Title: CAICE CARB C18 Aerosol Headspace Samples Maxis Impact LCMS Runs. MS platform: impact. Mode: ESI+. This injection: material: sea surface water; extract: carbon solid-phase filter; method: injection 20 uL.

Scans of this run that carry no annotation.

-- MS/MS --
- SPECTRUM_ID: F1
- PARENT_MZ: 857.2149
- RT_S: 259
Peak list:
219.176 <1.000>
220.179 <0.178>
221.179 <0.040>
622.029 <0.240>
623.025 <0.031>

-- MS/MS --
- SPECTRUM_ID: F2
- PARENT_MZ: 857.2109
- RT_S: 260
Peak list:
171.900 <0.031>
203.147 <0.040>
205.869 <0.040>
219.176 <1.000>
220.179 <0.163>
221.180 <0.050>
622.028 <0.294>
623.038 <0.072>
648.407 <0.033>
650.744 <0.036>

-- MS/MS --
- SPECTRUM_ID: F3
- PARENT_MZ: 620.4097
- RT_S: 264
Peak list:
351.957 <0.109>
393.972 <0.250>
413.975 <0.234>
415.973 <0.128>
455.985 <0.266>
475.993 <0.275>
477.987 <0.385>
540.007 <1.000>
541.009 <0.159>
558.014 <0.302>

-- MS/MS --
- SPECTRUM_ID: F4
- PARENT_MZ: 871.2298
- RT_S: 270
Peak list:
104.002 <0.053>
188.835 <0.046>
233.190 <1.000>
234.197 <0.237>
253.182 <0.049>
255.161 <0.052>
622.024 <0.103>
676.334 <0.047>
714.739 <0.061>
736.707 <0.044>

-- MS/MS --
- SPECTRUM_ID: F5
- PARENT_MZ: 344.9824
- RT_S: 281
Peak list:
113.066 <0.149>
132.989 <0.126>
145.081 <0.118>
149.120 <0.149>
154.928 <0.139>
261.910 <0.123>
299.253 <0.242>
300.251 <0.152>
327.242 <1.000>
328.244 <0.414>

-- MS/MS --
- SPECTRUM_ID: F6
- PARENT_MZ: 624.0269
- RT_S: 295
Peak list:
331.957 <0.022>
393.973 <0.028>
413.975 <0.023>
475.992 <0.031>
477.992 <0.045>
540.003 <0.107>
558.019 <0.043>
622.028 <1.000>
624.033 <0.023>

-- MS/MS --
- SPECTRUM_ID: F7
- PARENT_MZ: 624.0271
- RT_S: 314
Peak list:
393.971 <0.026>
455.988 <0.031>
475.996 <0.034>
477.991 <0.048>
540.005 <0.137>
558.016 <0.041>
622.029 <1.000>
624.032 <0.021>

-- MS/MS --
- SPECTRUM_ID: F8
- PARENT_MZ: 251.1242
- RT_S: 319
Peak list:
121.029 <0.358>
122.034 <0.122>
122.073 <0.122>
131.085 <0.161>
132.952 <0.124>
133.106 <0.114>
149.060 <1.000>
186.935 <0.141>
205.123 <0.307>
233.170 <0.136>

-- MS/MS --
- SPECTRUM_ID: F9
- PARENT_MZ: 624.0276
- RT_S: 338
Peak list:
331.955 <0.030>
393.968 <0.039>
413.979 <0.022>
455.988 <0.033>
475.993 <0.036>
477.987 <0.066>
540.008 <0.146>
558.017 <0.063>
622.029 <1.000>
624.027 <0.021>

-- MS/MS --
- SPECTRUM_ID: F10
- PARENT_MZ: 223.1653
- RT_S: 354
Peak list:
119.088 <0.117>
121.031 <0.253>
140.971 <0.160>
149.025 <1.000>
150.032 <0.114>
167.070 <0.144>
177.059 <0.104>
198.998 <0.106>
208.112 <0.128>
208.988 <0.114>

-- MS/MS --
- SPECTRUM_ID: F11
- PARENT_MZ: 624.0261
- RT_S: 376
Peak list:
331.955 <0.026>
393.971 <0.030>
455.988 <0.025>
475.995 <0.031>
477.988 <0.050>
540.005 <0.108>
558.014 <0.037>
622.028 <1.000>
624.035 <0.037>

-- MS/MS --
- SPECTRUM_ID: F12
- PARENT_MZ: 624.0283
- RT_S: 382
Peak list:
331.962 <0.024>
413.981 <0.023>
455.992 <0.028>
475.993 <0.030>
477.987 <0.045>
540.005 <0.114>
541.013 <0.032>
558.016 <0.035>
622.028 <1.000>
624.033 <0.027>

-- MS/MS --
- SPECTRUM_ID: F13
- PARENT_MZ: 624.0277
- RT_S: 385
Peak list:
393.972 <0.036>
413.976 <0.021>
455.986 <0.026>
475.992 <0.042>
477.990 <0.053>
540.006 <0.151>
541.007 <0.021>
558.019 <0.032>
622.030 <1.000>

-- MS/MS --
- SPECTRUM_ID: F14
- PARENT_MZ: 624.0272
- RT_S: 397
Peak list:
331.951 <0.024>
351.961 <0.024>
415.976 <0.032>
455.985 <0.023>
475.991 <0.043>
477.989 <0.067>
540.005 <0.127>
558.014 <0.034>
622.029 <1.000>
624.031 <0.034>

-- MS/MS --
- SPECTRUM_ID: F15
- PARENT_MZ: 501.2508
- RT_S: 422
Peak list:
172.988 <0.078>
184.887 <0.066>
186.996 <0.106>
202.089 <0.067>
224.075 <0.112>
260.945 <0.070>
279.979 <0.090>
280.944 <0.071>
419.238 <0.071>
501.257 <1.000>

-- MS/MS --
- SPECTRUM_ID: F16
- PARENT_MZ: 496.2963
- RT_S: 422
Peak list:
141.069 <0.199>
159.078 <0.606>
163.113 <0.152>
201.087 <1.000>
202.093 <0.240>
220.180 <0.167>
262.987 <0.145>
307.130 <0.122>
329.937 <0.108>
368.160 <0.161>

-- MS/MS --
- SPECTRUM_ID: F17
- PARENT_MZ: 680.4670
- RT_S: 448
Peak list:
439.201 <0.456>
495.267 <1.000>
496.265 <0.204>
551.331 <0.755>
551.392 <0.209>
552.330 <0.497>
607.388 <0.768>
608.398 <0.228>
663.457 <0.439>
664.463 <0.316>

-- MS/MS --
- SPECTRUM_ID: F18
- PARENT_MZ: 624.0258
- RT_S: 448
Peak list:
331.954 <0.027>
393.973 <0.027>
413.972 <0.021>
415.972 <0.022>
455.981 <0.033>
477.987 <0.069>
540.005 <0.165>
541.016 <0.024>
558.012 <0.038>
622.030 <1.000>

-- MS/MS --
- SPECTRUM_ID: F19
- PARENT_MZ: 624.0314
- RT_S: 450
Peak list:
331.961 <0.028>
393.972 <0.071>
413.969 <0.037>
475.997 <0.036>
477.991 <0.040>
540.004 <0.120>
541.010 <0.030>
558.016 <0.049>
622.029 <1.000>
624.024 <0.029>

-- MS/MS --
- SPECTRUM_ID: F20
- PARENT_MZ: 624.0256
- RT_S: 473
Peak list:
228.985 <0.029>
393.973 <0.029>
415.973 <0.030>
455.986 <0.046>
475.996 <0.033>
477.994 <0.057>
540.006 <0.170>
558.012 <0.037>
622.029 <1.000>
624.030 <0.034>

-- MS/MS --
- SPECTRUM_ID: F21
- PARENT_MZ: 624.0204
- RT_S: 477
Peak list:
393.972 <0.051>
413.977 <0.046>
415.973 <0.034>
455.984 <0.032>
457.986 <0.027>
475.994 <0.038>
477.990 <0.049>
540.007 <0.148>
622.029 <1.000>
624.029 <0.036>

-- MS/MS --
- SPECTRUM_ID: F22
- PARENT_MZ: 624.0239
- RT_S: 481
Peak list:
393.970 <0.034>
415.976 <0.025>
455.986 <0.048>
475.991 <0.030>
477.991 <0.097>
540.003 <0.106>
558.014 <0.024>
622.030 <1.000>
622.171 <0.021>
624.032 <0.025>

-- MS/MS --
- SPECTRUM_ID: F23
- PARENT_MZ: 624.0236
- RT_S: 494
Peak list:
228.980 <0.038>
351.959 <0.032>
373.953 <0.030>
393.966 <0.032>
455.981 <0.041>
477.987 <0.052>
540.003 <0.121>
541.012 <0.036>
558.025 <0.033>
622.029 <1.000>

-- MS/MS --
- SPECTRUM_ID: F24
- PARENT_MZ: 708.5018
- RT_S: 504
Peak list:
186.996 <0.141>
439.217 <0.153>
495.266 <0.735>
496.269 <0.383>
551.331 <1.000>
552.333 <0.189>
607.390 <0.712>
608.391 <0.330>
663.451 <0.786>
664.455 <0.330>

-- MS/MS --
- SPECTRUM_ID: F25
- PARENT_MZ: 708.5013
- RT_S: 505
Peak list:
228.984 <0.197>
495.267 <0.627>
496.270 <0.228>
497.278 <0.179>
551.331 <1.000>
552.331 <0.183>
607.385 <0.774>
608.399 <0.446>
663.456 <0.645>
664.456 <0.649>

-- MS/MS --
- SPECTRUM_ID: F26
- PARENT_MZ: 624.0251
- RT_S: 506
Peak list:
269.003 <0.060>
413.981 <0.053>
455.988 <0.050>
475.996 <0.038>
477.987 <0.046>
540.005 <0.145>
541.011 <0.044>
558.018 <0.039>
622.029 <1.000>
624.031 <0.051>

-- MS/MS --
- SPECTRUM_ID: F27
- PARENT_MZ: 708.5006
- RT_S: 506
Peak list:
439.207 <0.217>
495.269 <0.941>
496.272 <0.481>
551.326 <0.864>
552.337 <0.214>
607.386 <0.705>
608.395 <0.279>
663.457 <1.000>
664.456 <0.338>
665.456 <0.215>

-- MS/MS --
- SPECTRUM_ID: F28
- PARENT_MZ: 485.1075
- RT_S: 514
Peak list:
104.988 <0.127>
209.029 <0.121>
210.029 <0.135>
223.064 <0.173>
224.063 <0.130>
225.055 <0.133>
267.014 <0.121>
300.056 <0.170>
302.059 <0.182>
485.113 <1.000>

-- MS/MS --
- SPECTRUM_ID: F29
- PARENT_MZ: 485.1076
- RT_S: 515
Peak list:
104.993 <0.118>
148.073 <0.118>
207.032 <0.108>
209.028 <0.153>
225.059 <0.132>
227.043 <0.150>
283.050 <0.128>
283.257 <0.106>
302.061 <0.132>
485.112 <1.000>

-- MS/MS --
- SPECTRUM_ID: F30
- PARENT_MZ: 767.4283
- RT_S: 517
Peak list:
128.954 <0.211>
186.999 <0.187>
269.002 <0.137>
357.151 <0.182>
512.902 <0.126>
526.365 <0.145>
582.247 <0.140>
685.433 <1.000>
686.434 <0.224>
726.399 <0.132>
